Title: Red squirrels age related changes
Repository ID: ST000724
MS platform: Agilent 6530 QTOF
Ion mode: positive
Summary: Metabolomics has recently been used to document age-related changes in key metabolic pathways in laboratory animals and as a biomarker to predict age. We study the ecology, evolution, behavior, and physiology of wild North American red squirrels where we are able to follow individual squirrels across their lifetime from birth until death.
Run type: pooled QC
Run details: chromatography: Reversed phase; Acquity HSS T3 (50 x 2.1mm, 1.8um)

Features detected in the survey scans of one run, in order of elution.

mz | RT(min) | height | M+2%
238.107 | 8.91 | 2.5e3 | -
241.105 | 8.93 | 3.7e3 | -
126.977 | 9.02 | 4.7e3 | -
143.107 | 9.06 | 5.4e3 | -
126.088 | 9.06 | 2.3e3 | -
183.100 | 9.07 | 5.8e3 | -
371.147 | 9.08 | 1.2e4 | -
285.149 | 9.08 | 1.0e4 | -
366.192 | 9.08 | 8.8e3 | -
125.096 | 9.08 | 4.1e3 | -
235.088 | 9.08 | 4.1e3 | -
719.302 | 9.08 | 2.6e3 | -
349.167 | 9.08 | 2.3e3 | -
429.115 | 9.10 | 2.7e3 | -
192.066 | 9.19 | 2.9e3 | -
184.998 | 9.29 | 2.6e3 | -
205.080 | 9.33 | 4.9e3 | -
142.966 | 9.39 | 3.5e3 | -
193.084 | 9.39 | 2.5e3 | -
311.082 | 9.45 | 9.5e3 | 9
143.959 | 9.55 | 3.2e3 | -
109.101 | 9.55 | 2.6e3 | -
167.105 | 9.56 | 6.5e3 | -
184.995 | 9.57 | 3.0e3 | -
481.263 | 9.58 | 1.3e4 | -
476.308 | 9.58 | 4.4e3 | -
459.280 | 9.58 | 4.0e3 | -
181.086 | 9.58 | 2.9e3 | -
209.080 | 9.68 | 3.9e3 | -
174.149 | 9.68 | 3.2e3 | -
795.872 | 9.69 | 4.1e3 | -
504.559 | 9.73 | 3.0e3 | -
509.882 | 9.73 | 2.3e3 | -
504.565 | 9.74 | 2.6e3 | -
232.097 | 9.79 | 5.3e3 | -
254.079 | 9.79 | 3.5e3 | -
203.066 | 9.79 | 5.7e3 | -
195.100 | 9.93 | 3.4e3 | -
210.111 | 9.94 | 3.5e3 | -
184.994 | 9.94 | 3.0e3 | -
186.149 | 10.04 | 1.2e4 | -
199.123 | 10.06 | 3.2e3 | -
134.040 | 10.09 | 2.5e3 | -
149.003 | 10.13 | 2.9e3 | -
564.310 | 10.14 | 4.9e3 | 11
199.096 | 10.15 | 2.6e3 | -
520.335 | 10.21 | 3.9e3 | -
503.309 | 10.21 | 3.3e3 | -
525.289 | 10.22 | 9.4e3 | 7
89.061 | 10.23 | 4.0e3 | -
107.071 | 10.24 | 4.9e3 | -
175.097 | 10.27 | 6.0e3 | -
143.070 | 10.27 | 5.8e3 | -
220.137 | 10.29 | 9.7e3 | -
203.109 | 10.29 | 3.3e3 | -
207.159 | 10.29 | 2.5e3 | -
250.148 | 10.34 | 3.0e3 | -
250.149 | 10.35 | 3.1e3 | -
184.997 | 10.36 | 3.0e3 | -
229.141 | 10.39 | 1.0e4 | -
207.159 | 10.39 | 2.8e3 | -
229.141 | 10.54 | 8.8e3 | -
207.158 | 10.54 | 2.3e3 | -
190.086 | 10.60 | 1.1e4 | -
130.066 | 10.61 | 3.0e3 | -
212.069 | 10.61 | 2.5e3 | -
341.218 | 10.63 | 4.4e3 | -
227.126 | 10.65 | 8.2e3 | -
169.122 | 10.65 | 3.3e3 | -
139.965 | 10.70 | 2.5e3 | -
299.129 | 10.71 | 1.2e4 | -
492.189 | 10.71 | 4.5e3 | -
250.148 | 10.73 | 4.5e3 | -
186.149 | 10.75 | 6.6e3 | -
569.314 | 10.79 | 6.0e3 | 9
547.333 | 10.79 | 2.5e3 | -
564.358 | 10.80 | 3.1e3 | -
233.080 | 10.80 | 7.8e3 | -
179.105 | 10.83 | 5.1e3 | -
83.050 | 10.83 | 2.3e3 | -
171.149 | 10.84 | 3.4e3 | -
392.704 | 10.85 | 2.8e3 | -
126.087 | 10.87 | 2.3e3 | -
183.100 | 10.92 | 2.3e3 | -
126.090 | 10.93 | 2.9e3 | -
284.059 | 10.95 | 5.9e3 | -
203.128 | 10.95 | 2.7e3 | -
125.096 | 10.95 | 9.0e3 | -
227.062 | 10.95 | 5.8e3 | -
415.165 | 10.95 | 4.4e3 | -
268.087 | 10.95 | 3.9e3 | -
421.182 | 10.95 | 2.8e3 | -
125.542 | 10.95 | 2.7e3 | -
283.053 | 10.95 | 2.4e3 | -
189.112 | 10.96 | 1.2e4 | -
206.139 | 10.96 | 7.4e3 | -
134.548 | 10.96 | 7.3e3 | -
97.102 | 10.96 | 3.6e3 | -
233.078 | 10.96 | 3.6e3 | -
153.091 | 10.96 | 3.0e3 | -
253.067 | 11.04 | 4.5e3 | -
115.529 | 11.04 | 2.7e3 | -
246.022 | 11.05 | 7.6e3 | -
236.015 | 11.05 | 4.3e3 | -
235.029 | 11.05 | 3.5e3 | -
277.041 | 11.05 | 3.3e3 | -
189.022 | 11.05 | 5.7e3 | -
230.049 | 11.06 | 3.8e3 | -
255.121 | 11.12 | 2.9e3 | -
224.103 | 11.13 | 3.2e3 | -
251.127 | 11.13 | 2.8e3 | -
201.112 | 11.15 | 8.1e3 | -
218.139 | 11.15 | 3.7e3 | -
143.960 | 11.19 | 4.2e3 | -
169.122 | 11.24 | 4.6e3 | -
383.170 | 11.24 | 2.6e3 | -
209.096 | 11.25 | 5.5e3 | -
227.126 | 11.25 | 1.4e4 | -
237.112 | 11.25 | 3.6e3 | -
155.107 | 11.28 | 5.3e3 | -
504.252 | 11.29 | 2.5e3 | -
326.010 | 11.30 | 2.3e3 | -
411.106 | 11.31 | 1.4e4 | 4
137.524 | 11.31 | 1.1e4 | -
279.018 | 11.31 | 4.1e3 | -
613.340 | 11.31 | 3.8e3 | -
117.009 | 11.31 | 3.6e3 | -
294.990 | 11.31 | 3.1e3 | -
318.166 | 11.31 | 2.9e3 | -
158.008 | 11.33 | 3.0e3 | -
223.101 | 11.35 | 2.6e3 | -
667.299 | 11.36 | 3.3e3 | -
184.993 | 11.43 | 3.6e3 | -
213.148 | 11.49 | 2.5e3 | -
229.140 | 11.50 | 3.3e3 | -
139.111 | 11.56 | 3.8e3 | -
197.115 | 11.58 | 5.8e3 | -
157.122 | 11.58 | 4.5e3 | -
273.160 | 11.58 | 2.4e3 | -
209.116 | 11.59 | 2.4e3 | -
194.118 | 11.60 | 2.4e3 | -
315.195 | 11.65 | 2.3e3 | -
555.244 | 11.65 | 2.7e3 | -
577.225 | 11.65 | 2.7e3 | -
126.087 | 11.65 | 2.6e3 | -
374.255 | 11.67 | 1.2e4 | 4
184.992 | 11.72 | 3.9e3 | -
211.097 | 11.73 | 3.6e3 | -
227.127 | 11.73 | 2.5e3 | -
922.010 | 11.75 | 1.2e4 | -
533.237 | 11.77 | 2.7e3 | 22
383.170 | 11.77 | 2.3e3 | -
209.115 | 11.77 | 2.3e3 | -
340.179 | 11.80 | 2.9e3 | -
191.085 | 11.85 | 5.1e3 | -
584.542 | 11.85 | 3.7e3 | -
584.291 | 11.85 | 2.7e3 | -
194.118 | 11.85 | 2.5e3 | -
190.086 | 11.85 | 3.1e3 | -
213.067 | 11.87 | 2.8e3 | -
791.339 | 11.88 | 2.9e3 | -
158.005 | 11.91 | 3.7e3 | -
183.100 | 11.93 | 3.1e3 | -
382.189 | 11.99 | 3.1e3 | -
126.087 | 12.00 | 2.5e3 | -
267.122 | 12.03 | 5.3e3 | -
361.142 | 12.04 | 3.3e3 | -
413.121 | 12.08 | 2.8e3 | -
184.992 | 12.15 | 4.2e3 | -
143.960 | 12.18 | 5.0e3 | -
126.088 | 12.21 | 2.6e3 | -
362.192 | 12.23 | 2.7e3 | -
253.143 | 12.26 | 4.4e3 | -
551.247 | 12.28 | 3.8e3 | -
151.076 | 12.29 | 8.7e3 | -
209.116 | 12.29 | 4.4e3 | -
317.212 | 12.30 | 2.7e3 | -
249.112 | 12.30 | 6.2e3 | -
167.069 | 12.30 | 2.7e3 | -
223.096 | 12.33 | 8.4e3 | -
183.102 | 12.34 | 2.7e3 | -
183.100 | 12.35 | 2.7e3 | -
416.265 | 12.36 | 2.3e3 | -
404.202 | 12.40 | 3.3e3 | -
142.159 | 12.44 | 3.1e3 | -
238.142 | 12.45 | 2.4e3 | -
195.101 | 12.46 | 8.8e3 | -
155.107 | 12.46 | 5.1e3 | -
168.983 | 12.48 | 2.4e3 | -
135.117 | 12.63 | 4.7e3 | -
384.205 | 12.63 | 2.9e3 | -
193.064 | 12.64 | 4.5e3 | -
265.061 | 12.68 | 5.1e3 | -
243.079 | 12.69 | 4.7e3 | -
426.213 | 12.78 | 3.7e3 | -
491.229 | 12.78 | 2.8e3 | -
315.196 | 12.78 | 2.5e3 | -
426.217 | 12.79 | 3.1e3 | -
401.194 | 12.82 | 3.0e3 | -
215.105 | 12.86 | 1.1e4 | -
477.252 | 12.86 | 3.5e3 | -
175.112 | 12.86 | 2.8e3 | -
143.032 | 12.88 | 2.3e3 | -
197.115 | 12.99 | 2.8e3 | -
139.111 | 13.00 | 2.5e3 | -
406.217 | 13.01 | 2.4e3 | -
157.122 | 13.02 | 3.0e3 | -
209.116 | 13.02 | 2.6e3 | -
166.087 | 13.09 | 3.1e3 | -
184.991 | 13.11 | 4.7e3 | -
253.175 | 13.11 | 2.3e3 | -
535.252 | 13.13 | 3.0e3 | -
477.248 | 13.13 | 2.6e3 | 18
448.229 | 13.14 | 3.5e3 | -
297.181 | 13.16 | 3.1e3 | -
207.136 | 13.16 | 4.6e3 | -
314.234 | 13.18 | 1.2e4 | -
175.148 | 13.18 | 2.4e3 | -
225.111 | 13.19 | 1.2e4 | -
409.184 | 13.19 | 1.0e4 | 7
185.117 | 13.19 | 5.5e3 | -
193.159 | 13.20 | 3.7e3 | -
202.146 | 13.29 | 3.3e3 | -
245.069 | 13.29 | 3.1e3 | -
224.127 | 13.30 | 4.3e3 | -
202.143 | 13.30 | 4.2e3 | -
166.087 | 13.31 | 5.4e3 | -
181.122 | 13.34 | 3.5e3 | -
97.969 | 13.35 | 5.9e3 | -
203.105 | 13.35 | 4.1e3 | -
143.960 | 13.39 | 6.0e3 | -
149.003 | 13.46 | 3.1e3 | -
470.243 | 13.46 | 3.0e3 | -
184.992 | 13.49 | 4.4e3 | -
184.990 | 13.59 | 4.9e3 | -
383.188 | 13.59 | 2.9e3 | -
361.202 | 13.60 | 8.2e3 | -
253.142 | 13.60 | 4.3e3 | -
383.183 | 13.60 | 2.4e3 | -
143.990 | 13.61 | 2.5e3 | -
537.267 | 13.68 | 3.5e3 | 14
236.073 | 13.69 | 5.2e3 | -
214.089 | 13.69 | 4.1e3 | -
223.132 | 13.70 | 3.7e3 | -
383.169 | 13.71 | 2.7e3 | -
287.048 | 13.72 | 3.5e3 | -
422.129 | 13.73 | 3.9e3 | -
235.029 | 13.73 | 3.5e3 | -
276.057 | 13.73 | 2.7e3 | -
253.068 | 13.73 | 2.6e3 | -
133.065 | 13.74 | 1.0e4 | -
246.022 | 13.74 | 9.3e3 | -
230.050 | 13.74 | 7.6e3 | -
277.042 | 13.74 | 7.0e3 | -
151.075 | 13.74 | 6.4e3 | -
97.982 | 13.74 | 5.4e3 | -
136.043 | 13.74 | 4.1e3 | -
339.093 | 13.74 | 2.8e3 | -
189.022 | 13.74 | 2.5e3 | -
209.116 | 13.75 | 1.2e4 | -
281.137 | 13.75 | 2.9e3 | -
139.020 | 13.75 | 2.8e3 | -
169.122 | 13.75 | 2.5e3 | -
187.133 | 13.76 | 6.6e3 | -
253.142 | 13.76 | 2.8e3 | -
249.111 | 13.76 | 2.7e3 | -
211.131 | 13.77 | 2.7e3 | -
227.127 | 13.78 | 2.6e3 | -
197.116 | 13.78 | 2.4e3 | -
411.200 | 13.82 | 2.8e3 | -
107.029 | 13.86 | 3.5e3 | -
923.012 | 13.88 | 2.8e3 | -
185.117 | 13.92 | 6.6e3 | -
409.183 | 13.92 | 2.8e3 | -
203.127 | 13.93 | 3.6e3 | -
537.268 | 14.02 | 3.7e3 | 12
479.263 | 14.03 | 3.7e3 | -
611.326 | 14.04 | 2.7e3 | -
747.409 | 14.05 | 4.5e3 | -
249.112 | 14.06 | 3.1e3 | -
253.147 | 14.10 | 2.4e3 | -
517.242 | 14.13 | 7.0e3 | 10
459.239 | 14.13 | 6.9e3 | -
283.206 | 14.13 | 6.8e3 | -
711.283 | 14.13 | 3.3e3 | -
513.269 | 14.13 | 2.6e3 | -
441.228 | 14.14 | 4.2e3 | -
337.238 | 14.14 | 3.7e3 | -
322.169 | 14.25 | 3.2e3 | -
633.342 | 14.25 | 3.2e3 | -
422.128 | 14.25 | 3.1e3 | -
422.130 | 14.28 | 3.8e3 | -
383.170 | 14.31 | 6.1e3 | -
155.107 | 14.32 | 2.6e3 | -
241.142 | 14.33 | 8.3e3 | -
209.117 | 14.33 | 4.4e3 | -
187.133 | 14.33 | 2.7e3 | -
223.131 | 14.36 | 3.0e3 | -
252.157 | 14.36 | 2.8e3 | -
230.175 | 14.36 | 2.6e3 | -
179.106 | 14.36 | 2.3e3 | -
367.140 | 14.37 | 2.5e3 | -
231.142 | 14.38 | 5.1e3 | -
713.300 | 14.38 | 3.5e3 | -
633.360 | 14.39 | 2.3e3 | -
479.264 | 14.40 | 2.6e3 | -
140.993 | 14.43 | 2.7e3 | -
655.355 | 14.45 | 3.2e3 | -
163.112 | 14.46 | 1.3e4 | -
652.873 | 14.46 | 2.5e3 | -
186.988 | 14.52 | 2.3e3 | -
215.212 | 14.54 | 2.3e3 | -
142.966 | 14.58 | 5.6e3 | -
379.210 | 14.61 | 2.6e3 | -
459.240 | 14.63 | 3.4e3 | -
214.180 | 14.66 | 4.9e3 | -
677.368 | 14.66 | 3.7e3 | -
457.584 | 14.66 | 2.3e3 | -
674.884 | 14.66 | 2.3e3 | -
253.142 | 14.66 | 6.9e3 | -
268.188 | 14.66 | 4.9e3 | -
236.162 | 14.66 | 3.4e3 | -
422.129 | 14.66 | 2.3e3 | -
263.127 | 14.70 | 2.7e3 | -
475.196 | 14.70 | 2.4e3 | -
261.111 | 14.72 | 9.5e3 | -
199.176 | 14.73 | 2.3e3 | -
158.006 | 14.80 | 3.5e3 | -
245.079 | 14.81 | 1.1e4 | -
149.021 | 14.81 | 7.7e3 | -
191.164 | 14.81 | 3.1e3 | -
213.146 | 14.82 | 1.4e4 | -
473.915 | 14.82 | 4.1e3 | -
472.596 | 14.82 | 2.3e3 | -
223.100 | 14.83 | 4.4e3 | -
699.383 | 14.85 | 3.5e3 | -
472.260 | 14.85 | 3.0e3 | -
696.896 | 14.85 | 2.4e3 | -
238.179 | 14.86 | 4.1e3 | -
215.124 | 14.86 | 2.6e3 | -
216.196 | 14.86 | 3.6e3 | -
301.217 | 14.86 | 3.0e3 | -
535.251 | 14.86 | 2.9e3 | -
129.983 | 14.94 | 2.3e3 | -
699.397 | 14.96 | 3.0e3 | -
116.029 | 14.97 | 2.6e3 | -
487.270 | 14.99 | 2.4e3 | -
207.136 | 15.00 | 2.3e3 | -
488.591 | 15.01 | 4.1e3 | -
158.005 | 15.01 | 3.0e3 | -
486.935 | 15.01 | 3.6e3 | -
721.401 | 15.01 | 2.6e3 | -
221.118 | 15.02 | 2.3e3 | -
267.206 | 15.03 | 3.5e3 | -
488.923 | 15.03 | 3.3e3 | -
209.119 | 15.04 | 4.0e3 | -
149.004 | 15.04 | 3.7e3 | -
535.251 | 15.04 | 3.4e3 | -
301.216 | 15.05 | 4.2e3 | 14
123.004 | 15.05 | 2.3e3 | -
249.113 | 15.06 | 3.2e3 | -
129.984 | 15.08 | 2.3e3 | -
239.126 | 15.10 | 1.2e4 | -
199.134 | 15.11 | 6.0e3 | -
316.248 | 15.11 | 3.2e3 | -
233.152 | 15.13 | 1.1e4 | -
193.158 | 15.14 | 3.0e3 | -
515.286 | 15.15 | 4.2e3 | -
537.268 | 15.15 | 3.6e3 | -
321.244 | 15.15 | 2.6e3 | -
177.055 | 15.16 | 5.5e3 | -
223.099 | 15.16 | 3.8e3 | -
321.241 | 15.16 | 3.4e3 | -
235.132 | 15.16 | 3.1e3 | -
516.288 | 15.16 | 3.0e3 | -
503.600 | 15.16 | 3.4e3 | -
501.611 | 15.18 | 4.2e3 | -
743.911 | 15.19 | 2.5e3 | -
475.235 | 15.20 | 2.5e3 | -
503.265 | 15.21 | 4.9e3 | -
740.922 | 15.21 | 2.3e3 | -
316.109 | 15.21 | 8.9e3 | -
135.559 | 15.21 | 3.6e3 | -
743.410 | 15.21 | 3.1e3 | -
258.119 | 15.21 | 2.5e3 | -
153.127 | 15.22 | 9.8e3 | 5
505.275 | 15.22 | 9.3e3 | -
365.209 | 15.22 | 9.2e3 | -
135.114 | 15.22 | 8.7e3 | -
275.124 | 15.22 | 7.3e3 | -
729.411 | 15.22 | 5.2e3 | -
515.235 | 15.22 | 4.6e3 | -
129.054 | 15.22 | 4.4e3 | -
273.128 | 15.22 | 4.1e3 | -
514.225 | 15.22 | 3.9e3 | -
521.241 | 15.22 | 3.1e3 | -
485.281 | 15.22 | 2.9e3 | -
177.127 | 15.22 | 2.8e3 | -
164.573 | 15.22 | 2.6e3 | -
301.126 | 15.22 | 2.5e3 | -
